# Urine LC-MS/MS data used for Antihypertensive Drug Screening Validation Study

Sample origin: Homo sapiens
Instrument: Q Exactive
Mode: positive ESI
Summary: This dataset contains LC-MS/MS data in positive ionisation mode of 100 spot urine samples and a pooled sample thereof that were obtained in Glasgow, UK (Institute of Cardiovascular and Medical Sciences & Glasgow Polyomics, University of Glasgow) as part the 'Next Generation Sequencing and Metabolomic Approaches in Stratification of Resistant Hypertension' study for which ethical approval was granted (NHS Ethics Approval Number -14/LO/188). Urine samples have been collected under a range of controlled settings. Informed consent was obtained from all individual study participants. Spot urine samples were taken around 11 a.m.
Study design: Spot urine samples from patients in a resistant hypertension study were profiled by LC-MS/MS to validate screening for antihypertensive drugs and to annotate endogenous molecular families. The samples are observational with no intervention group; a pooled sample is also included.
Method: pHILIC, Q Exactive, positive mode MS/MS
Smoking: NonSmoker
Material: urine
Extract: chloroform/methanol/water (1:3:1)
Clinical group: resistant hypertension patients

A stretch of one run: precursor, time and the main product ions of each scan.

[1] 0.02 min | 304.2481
m/z 53.002:5 55.054:11 69.070:68 111.116:100 199.169:14

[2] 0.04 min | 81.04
m/z 53.998:29 54.034:100

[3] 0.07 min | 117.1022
m/z 65.045:6 72.045:75 74.096:100 100.075:62 117.103:28

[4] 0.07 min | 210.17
m/z 59.049:100 117.091:20 139.123:4 152.007:5 168.076:17 193.145:8

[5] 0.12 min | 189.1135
m/z 62.982:6 64.927:6 66.034:35 107.060:100 148.087:36 189.112:87

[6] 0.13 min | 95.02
m/z 53.998:100 54.034:91

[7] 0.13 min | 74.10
m/z 57.045:70 74.096:100

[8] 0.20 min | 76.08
m/z 58.066:100 59.073:59

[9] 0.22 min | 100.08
m/z 55.055:100 82.065:32 83.086:83

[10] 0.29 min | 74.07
m/z 57.045:100 74.071:35

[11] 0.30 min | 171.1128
m/z 55.055:9 57.057:9 72.045:23 84.081:6 89.071:13 108.080:7 125.108:100 171.113:79

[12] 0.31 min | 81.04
m/z 53.998:39 54.034:100

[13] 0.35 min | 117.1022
m/z 62.041:5 63.973:5 72.045:54 74.097:100 100.075:40 102.107:6 117.103:14

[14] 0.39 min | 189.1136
m/z 62.982:8 64.927:4 66.034:52 107.060:100 123.965:6 137.876:4 148.087:38 189.112:76

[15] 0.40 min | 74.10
m/z 57.045:56 57.070:3 74.096:100

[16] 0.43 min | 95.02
m/z 53.998:100 54.034:86

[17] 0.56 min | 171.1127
m/z 55.054:8 57.057:9 72.045:22 84.081:9 89.071:14 108.080:7 125.108:100 171.114:81

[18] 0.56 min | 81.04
m/z 53.998:42 54.034:100

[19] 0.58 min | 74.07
m/z 57.045:100 62.801:4 74.072:35

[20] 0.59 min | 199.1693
m/z 53.003:11 55.054:14 69.070:100 111.116:72 158.155:11

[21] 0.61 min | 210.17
m/z 59.049:100 117.090:26 150.067:6 168.076:18 169.033:5 193.143:6

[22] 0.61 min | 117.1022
m/z 72.045:72 74.096:100 100.076:56 117.101:35

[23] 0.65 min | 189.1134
m/z 62.982:17 64.927:6 66.034:31 107.060:100 123.964:5 148.087:44 189.113:94

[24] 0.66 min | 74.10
m/z 57.045:52 74.096:100

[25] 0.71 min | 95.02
m/z 53.998:100 54.034:76 68.050:9

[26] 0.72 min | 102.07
m/z 57.045:7 58.066:7 61.040:100 74.096:12

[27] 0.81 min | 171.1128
m/z 55.054:9 57.057:10 72.044:18 84.081:7 89.071:11 108.080:11 112.076:8 125.108:100 171.114:75

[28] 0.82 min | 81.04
m/z 53.998:35 54.034:100

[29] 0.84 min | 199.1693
m/z 53.002:9 55.054:14 69.070:100 111.116:70 158.155:12

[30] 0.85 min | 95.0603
m/z 53.998:100 54.034:83 95.060:41

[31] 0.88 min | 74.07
m/z 57.045:100 57.070:4 74.072:37

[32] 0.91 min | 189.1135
m/z 62.982:10 64.927:8 66.034:46 106.905:4 107.060:100 113.913:4 115.852:4 123.965:5 148.087:56 189.113:87

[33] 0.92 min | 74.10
m/z 57.045:43 74.096:100

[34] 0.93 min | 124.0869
m/z 78.993:2 83.061:17 107.061:3 124.087:100

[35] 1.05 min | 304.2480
m/z 53.002:6 55.054:10 69.070:72 111.117:100 199.169:12

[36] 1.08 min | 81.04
m/z 53.998:35 54.034:100

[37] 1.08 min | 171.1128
m/z 55.054:7 57.057:13 72.045:22 84.081:12 89.071:11 108.080:10 125.108:100 171.114:82

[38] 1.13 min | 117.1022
m/z 72.045:67 74.096:100 81.088:6 100.075:65 117.103:26

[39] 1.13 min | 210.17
m/z 57.034:4 59.049:100 117.091:23 128.953:5 150.065:9 168.076:14 193.143:9

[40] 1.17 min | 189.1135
m/z 62.982:8 64.927:5 66.034:42 107.060:100 123.965:4 148.087:43 189.113:93

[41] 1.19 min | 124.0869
m/z 83.061:17 96.044:3 111.052:3 124.087:100

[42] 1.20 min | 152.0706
m/z 65.039:27 69.070:6 90.959:5 92.050:6 110.060:100 111.044:23 135.924:4 152.071:80

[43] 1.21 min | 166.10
m/z 83.060:11 124.087:100 166.097:13

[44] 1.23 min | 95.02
m/z 53.998:100 54.034:87

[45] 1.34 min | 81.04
m/z 53.998:46 54.034:100

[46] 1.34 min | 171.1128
m/z 55.054:6 57.057:10 72.045:17 84.080:6 89.071:9 108.080:11 125.108:100 171.113:70

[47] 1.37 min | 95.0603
m/z 53.998:100 54.034:94 68.050:10 95.060:40

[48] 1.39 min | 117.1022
m/z 59.049:7 72.045:79 74.096:100 94.936:7 100.075:47 117.103:15

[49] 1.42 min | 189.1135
m/z 62.982:18 64.927:7 66.034:44 107.060:100 148.087:46 164.067:4 189.113:88

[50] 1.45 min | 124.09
m/z 83.061:21 96.044:3 124.087:100

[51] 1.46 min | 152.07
m/z 65.039:23 110.060:100 111.044:10 152.071:79

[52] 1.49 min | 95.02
m/z 53.998:100 54.034:83 67.029:4 68.050:8

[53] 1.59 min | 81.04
m/z 53.998:38 54.034:100

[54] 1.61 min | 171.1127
m/z 55.054:7 57.057:9 72.045:18 83.085:6 84.080:9 89.071:10 108.080:8 125.108:100 171.114:72

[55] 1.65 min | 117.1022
m/z 59.049:8 72.045:50 74.097:100 74.900:5 86.873:5 100.075:35 117.103:21

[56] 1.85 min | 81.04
m/z 53.998:38 54.034:100

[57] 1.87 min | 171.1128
m/z 55.054:7 57.057:9 72.045:20 84.081:6 89.071:10 108.080:6 125.108:100 171.113:67

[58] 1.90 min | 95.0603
m/z 53.998:100 54.034:75 95.060:29

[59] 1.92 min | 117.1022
m/z 59.049:6 61.032:5 66.911:5 72.045:54 74.096:100 100.076:54 117.103:10

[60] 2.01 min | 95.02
m/z 53.998:100 54.034:82

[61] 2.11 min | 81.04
m/z 53.998:39 54.034:100

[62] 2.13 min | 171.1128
m/z 55.054:8 57.057:8 72.044:21 84.081:8 89.071:8 108.082:8 112.076:6 125.108:100 171.113:71

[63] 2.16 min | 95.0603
m/z 53.998:100 54.034:85 68.050:4 95.060:31
